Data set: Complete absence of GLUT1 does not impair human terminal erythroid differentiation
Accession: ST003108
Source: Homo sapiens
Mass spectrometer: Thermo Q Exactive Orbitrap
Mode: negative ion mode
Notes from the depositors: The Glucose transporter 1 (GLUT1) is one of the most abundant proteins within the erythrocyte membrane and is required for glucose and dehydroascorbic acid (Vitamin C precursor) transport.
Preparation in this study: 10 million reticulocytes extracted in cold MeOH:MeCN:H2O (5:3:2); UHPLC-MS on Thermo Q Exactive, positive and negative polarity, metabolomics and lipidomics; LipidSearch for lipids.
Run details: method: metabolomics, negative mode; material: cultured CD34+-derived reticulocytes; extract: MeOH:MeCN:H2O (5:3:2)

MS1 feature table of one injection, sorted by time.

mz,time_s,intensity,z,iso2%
73.028,113,6.3e3,-,-
171.065,113,5.5e3,-,-
125.059,113,5.1e3,-,-
271.228,113,4.5e3,-,-
305.079,113,5.7e4,-,-
279.077,113,5.6e4,-,-
303.121,113,4.0e4,-,-
261.025,113,3.7e4,-,-
449.129,113,2.7e4,1,-
321.174,113,2.2e4,-,-
311.088,113,2.1e4,-,-
295.051,113,1.9e4,-,-
315.099,113,1.6e4,-,-
238.912,113,1.5e4,-,-
417.229,113,1.4e4,-,-
304.036,113,1.0e4,-,-
253.217,113,8.1e3,-,-
419.247,113,8.0e3,-,-
217.853,113,7.6e3,-,-
169.833,113,7.3e3,-,-
179.107,113,6.3e3,-,-
207.105,114,4.3e4,-,-
150.001,114,2.9e4,-,-
329.288,114,2.1e4,-,-
168.029,114,1.4e4,-,-
299.186,114,1.3e4,-,-
149.060,114,1.0e4,-,-
159.065,114,8.4e3,-,-
329.197,114,8.3e3,-,-
325.202,114,8.3e3,-,-
329.160,114,5.0e3,-,-
377.158,114,6.3e4,-,-
177.091,114,5.9e4,-,-
409.096,114,5.2e4,-,-
369.127,114,4.8e4,-,-
507.272,114,3.8e4,-,-
411.094,114,3.7e4,-,-
281.176,114,3.3e4,-,-
396.146,114,3.2e4,-,-
394.149,114,2.7e4,-,-
351.120,114,2.7e4,-,-
201.149,114,2.6e4,-,-
183.012,114,2.4e4,-,-
395.130,114,2.4e4,-,-
323.169,114,2.1e4,-,-
367.130,114,2.1e4,-,-
211.127,114,1.5e4,-,-
117.018,114,1.4e4,-,-
621.306,114,1.2e4,-,-
167.107,114,1.0e4,-,-
507.121,114,8.5e3,-,-
85.028,114,8.3e3,-,-
251.165,114,7.0e3,-,-
355.231,114,5.9e3,-,-
420.242,115,4.4e4,-,-
99.007,115,2.6e4,-,-
775.273,115,1.9e4,-,-
393.133,115,1.5e4,-,-
391.174,115,1.4e4,-,-
215.128,115,1.1e4,-,-
297.170,115,1.1e4,-,-
239.129,115,1.1e4,-,-
215.032,115,9.7e3,-,-
681.153,115,9.6e3,-,-
165.018,115,6.4e3,-,-
305.215,115,6.6e4,1,-
199.133,115,5.7e4,1,-
673.186,115,3.4e4,1,-
243.160,115,2.8e4,-,-
649.142,115,1.9e4,-,-
255.160,115,1.3e4,-,-
522.284,115,9.9e3,-,-
676.161,115,9.5e3,-,-
339.236,115,8.0e3,-,-
283.191,115,6.8e3,-,-
393.172,116,6.5e4,-,-
557.288,116,4.6e4,-,-
277.144,116,4.6e4,-,-
446.258,116,3.2e4,-,-
409.146,116,2.0e4,-,-
337.184,116,1.4e4,-,-
306.200,116,1.3e4,-,-
303.233,116,8.7e3,-,-
719.534,116,6.7e3,-,-
421.226,116,5.1e4,-,-
257.175,116,2.9e4,-,-
235.133,116,2.6e4,-,-
323.189,116,1.8e4,-,-
266.184,116,9.5e3,-,-
509.288,117,7.0e4,-,-
291.160,117,6.6e4,1,-
559.304,117,4.5e4,-,-
573.331,117,3.1e4,-,-
225.149,117,3.1e4,-,-
367.215,117,2.2e4,-,-
407.187,117,1.8e4,-,-
411.239,117,1.2e4,-,-
482.756,117,1.0e4,-,-
311.222,117,6.9e3,-,-
173.044,117,5.3e3,-,-
375.179,117,6.3e4,-,-
319.231,117,4.8e4,1,-
529.305,117,4.0e4,-,-
192.115,117,3.2e4,-,-
350.210,117,2.8e4,-,-
367.108,117,2.6e4,-,-
745.550,117,2.5e4,1,-
394.127,117,2.5e4,-,-
270.207,117,2.3e4,-,-
343.213,117,2.2e4,-,-
433.093,117,2.2e4,-,-
638.330,117,1.8e4,-,-
71.012,117,1.7e4,-,-
439.125,117,1.7e4,-,-
118.931,117,1.1e4,-,-
372.166,117,6.2e4,-,-
307.195,117,4.9e4,-,-
603.354,117,4.4e4,-,-
99.007,117,3.5e4,-,-
404.276,117,2.2e4,-,-
377.257,117,1.9e4,-,-
373.045,117,1.8e4,-,-
235.170,117,1.1e4,-,-
347.144,117,8.6e3,-,-
490.251,117,7.1e3,-,-
854.498,117,6.8e3,-,-
795.548,117,6.7e3,-,-
353.155,118,4.7e4,-,-
345.147,118,3.5e4,-,-
737.537,118,3.3e4,1,-
417.210,118,2.8e4,-,-
401.302,118,2.4e4,-,-
353.216,118,2.3e4,-,-
678.362,118,2.0e4,-,-
568.362,118,1.3e4,-,-
110.998,118,5.6e3,-,-
238.095,118,5.0e3,-,-
448.274,118,6.3e4,1,-
538.314,118,1.2e4,-,-
365.088,119,7.3e4,1,-
321.210,119,6.9e4,-,-
469.283,119,5.2e4,-,-
305.067,119,4.1e4,-,-
351.034,119,3.7e4,-,-
608.320,119,2.1e4,-,-
341.043,119,1.7e4,-,-
819.496,119,1.0e4,-,-
719.533,119,9.3e3,-,-
830.592,119,3.2e4,-,-
229.180,119,2.7e4,-,-
267.114,119,2.3e4,-,-
765.558,119,1.5e4,-,-
166.050,119,1.5e4,-,-
821.566,119,1.4e4,1,-
853.579,119,9.7e3,-,-
789.582,119,5.2e3,-,-
192.066,119,6.1e4,-,-
761.581,119,5.1e4,1,-
650.367,119,3.1e4,-,-
760.513,119,2.6e4,-,-
806.583,119,1.7e4,-,-
481.299,119,1.7e4,-,-
482.254,119,1.4e4,-,-
718.394,119,1.0e4,-,-
858.525,119,9.4e3,-,-
395.239,119,8.4e3,-,-
187.097,119,7.8e3,-,-
172.105,119,5.7e3,-,-
160.934,120,6.0e4,-,-
225.110,120,6.0e4,-,-
449.312,120,4.6e4,-,-
832.510,120,3.8e4,1,-
277.144,120,3.5e4,-,-
193.086,120,3.4e4,-,-
306.200,120,3.2e4,-,-
364.249,120,3.1e4,-,-
243.032,120,2.9e4,-,-
551.380,120,2.8e4,1,-
554.346,120,2.7e4,1,-
159.938,120,2.7e4,-,-
437.267,120,2.4e4,-,-
309.205,120,2.3e4,-,-
227.068,120,2.2e4,-,-
311.117,120,2.1e4,-,-
845.674,120,1.6e4,-,-
237.149,120,1.2e4,-,-
409.262,120,1.2e4,-,-
279.233,120,1.1e4,-,-
743.542,120,1.1e4,-,-
134.864,120,5.8e3,-,-
840.573,120,6.2e4,-,-
193.159,120,5.8e4,-,-
241.039,120,5.5e4,-,-
227.021,120,5.2e4,-,-
249.186,120,4.5e4,-,-
788.544,120,4.1e4,-,-
207.138,120,3.8e4,-,-
74.988,120,3.7e4,-,-
764.555,120,3.5e4,-,-
219.175,120,3.5e4,-,-
271.191,120,3.4e4,-,-
299.186,120,3.3e4,-,-
787.533,120,3.0e4,-,-
376.225,120,2.8e4,-,-
357.246,120,2.8e4,-,-
299.026,120,2.3e4,-,-
377.273,120,2.2e4,-,-
429.180,120,2.1e4,-,-
150.008,120,1.8e4,-,-
383.174,120,1.8e4,-,-
379.216,120,1.8e4,-,-
251.165,120,1.7e4,-,-
864.575,120,1.7e4,1,-
818.592,120,1.6e4,1,-
782.497,120,1.5e4,-,-
92.020,120,1.5e4,-,-
784.513,120,1.4e4,-,-
830.497,120,1.4e4,-,-
850.559,120,1.3e4,-,-
347.093,120,1.3e4,-,-
773.581,120,1.3e4,-,-
844.553,120,1.2e4,-,-
744.140,120,1.2e4,-,-
284.267,120,1.2e4,-,-
213.055,120,1.2e4,-,-
167.107,120,1.2e4,-,-
722.512,120,1.1e4,-,-
788.580,120,1.1e4,-,-
848.485,120,1.0e4,-,-
842.585,120,1.0e4,-,-
371.226,120,1.0e4,-,-
185.154,120,1.0e4,-,-
796.547,120,9.5e3,-,-
733.551,120,8.3e3,-,-
898.491,120,8.0e3,-,-
826.526,120,8.0e3,-,-
847.585,120,7.8e3,-,-
870.622,120,7.6e3,-,-
595.100,120,7.4e3,-,-
267.160,120,6.4e3,-,-
131.070,120,5.9e3,-,-
209.118,120,5.5e3,-,-
275.036,121,7.1e4,-,-
307.155,121,6.9e4,-,-
277.033,121,2.9e4,-,-
286.065,121,1.8e4,-,-
289.144,121,1.7e4,-,-
752.551,121,1.7e4,-,-
687.546,121,1.6e4,1,-
852.576,121,1.4e4,-,-
912.459,121,1.3e4,-,-
421.262,121,1.2e4,-,-
817.535,121,1.2e4,-,-
794.545,121,1.1e4,-,-
822.528,121,1.1e4,-,-
750.576,121,1.0e4,-,-
845.610,121,9.1e3,-,-
866.589,121,9.0e3,-,-
155.106,121,2.3e4,-,-
774.544,121,2.2e4,1,-
283.191,121,1.3e4,-,-
786.530,121,6.7e4,-,-
245.121,121,4.8e4,-,-
259.137,121,3.7e4,-,-
191.107,121,3.7e4,-,-
796.513,121,3.3e4,1,-
814.549,121,1.8e4,-,-
789.548,121,1.6e4,-,-
197.154,122,6.1e4,-,-
495.169,122,3.5e4,-,-
463.231,122,3.0e4,-,-
297.170,122,2.8e4,-,-
841.578,122,2.3e4,-,-
441.249,122,1.8e4,-,-
567.332,122,1.4e4,-,-
279.160,122,1.2e4,-,-
479.205,122,1.2e4,-,-
728.560,122,1.1e4,-,-
87.043,122,9.6e3,-,-
371.138,122,8.4e3,-,-
764.584,122,5.8e3,-,-
791.543,122,4.9e3,-,-
910.454,122,4.6e4,1,-
805.579,122,3.9e4,-,-
169.122,122,3.6e4,-,-
824.544,122,3.0e4,-,-
405.267,122,2.6e4,-,-
862.559,122,2.4e4,-,-
790.596,122,2.4e4,1,-
843.550,122,2.1e4,-,-
844.607,122,2.1e4,-,-
861.550,122,2.0e4,-,-
831.594,122,1.8e4,1,-
513.237,122,1.1e4,-,-
933.534,122,9.2e3,-,-
818.530,122,8.8e3,-,-
580.359,122,8.5e3,-,-
829.570,122,7.0e3,-,-
531.248,122,6.9e3,-,-
216.013,122,5.5e3,-,-
243.196,122,3.2e4,-,-
154.062,122,3.2e4,-,-
357.122,122,2.6e4,-,-
860.543,122,2.1e4,-,-
778.561,122,1.7e4,-,-
287.186,122,1.5e4,-,-
373.045,122,9.9e3,-,-
447.064,122,9.9e3,-,-
768.548,122,9.5e3,-,-
225.007,122,9.0e3,-,-
309.207,122,5.2e3,-,-
699.980,122,4.4e3,-,-
101.059,123,5.4e3,-,-
267.114,123,2.8e4,-,-
219.102,123,1.6e4,-,-
412.171,123,1.5e4,-,-
793.558,123,5.1e3,-,-
311.223,124,7.0e4,1,-
241.181,124,5.6e4,1,-
285.207,124,2.7e4,-,-
467.232,124,2.6e4,-,-
408.268,124,2.3e4,-,-
521.392,124,1.5e4,-,-
343.267,124,1.3e4,-,-
451.291,124,9.4e3,-,-
417.340,124,8.5e3,-,-
405.304,124,7.8e3,-,-
309.171,124,6.1e4,-,-
389.077,124,5.1e4,-,-
299.044,124,2.7e4,-,-
471.263,124,2.4e4,-,-
403.288,124,2.0e4,-,-
403.324,124,1.8e4,-,-
702.596,124,1.3e4,-,-
689.581,124,1.0e4,-,-
417.268,124,9.5e3,-,-
345.168,125,6.4e4,-,-
150.888,125,4.7e4,-,-
339.199,125,7.0e4,-,-
217.159,125,6.8e4,-,-
216.853,125,6.0e4,-,-
393.101,125,5.3e4,-,-
510.363,125,5.3e4,-,-
716.523,125,5.0e4,-,-
717.526,125,4.5e4,-,-
711.475,125,4.2e4,-,-
253.181,125,4.1e4,-,-
742.538,125,3.3e4,-,-
749.532,125,3.2e4,-,-
367.160,125,2.7e4,-,-
291.160,125,7.0e4,-,-
69.420,125,5.6e4,-,-
366.165,125,5.2e4,-,-
343.171,125,5.0e4,-,-
194.905,125,4.2e4,-,-
698.469,125,3.4e4,2,-
243.160,125,3.2e4,-,-
792.553,125,2.2e4,-,-
817.503,126,5.7e4,-,-
359.184,126,2.3e4,-,-
204.151,126,1.7e4,-,-
919.760,126,3.2e4,-,-
428.873,126,3.5e4,-,-
361.142,127,2.4e4,-,-
832.513,127,1.6e4,-,-
249.149,127,1.1e4,-,-
377.233,127,5.6e4,-,-
181.159,127,4.1e4,-,-
591.266,127,3.1e4,-,-
190.099,127,3.0e4,-,-
843.517,127,2.2e4,-,-
419.283,127,1.2e4,-,-
323.186,127,5.1e4,-,-
379.216,127,5.0e4,-,-
774.544,127,2.7e4,1,-
373.045,127,2.6e4,-,-
259.134,127,2.3e4,-,-
910.454,127,1.8e4,-,-
220.146,127,1.8e4,-,-
73.577,127,1.7e4,-,-
793.502,127,1.7e4,-,-
383.174,127,1.6e4,-,-
315.253,127,1.4e4,-,-
242.055,127,9.1e3,-,-
257.175,128,5.8e4,-,-
804.576,128,4.6e4,-,-
301.040,128,3.5e4,-,-
687.548,128,1.3e4,-,-
191.107,128,1.2e4,-,-
814.552,128,1.2e4,-,-
180.032,128,9.4e3,-,-
227.165,128,7.2e4,-,-
279.160,128,3.0e4,-,-
413.210,128,2.9e4,-,-
568.361,128,2.9e4,1,-
869.533,128,2.5e4,-,-
524.278,128,1.6e4,-,-
351.072,128,1.6e4,-,-
582.378,128,1.5e4,-,-
396.247,128,1.4e4,-,-
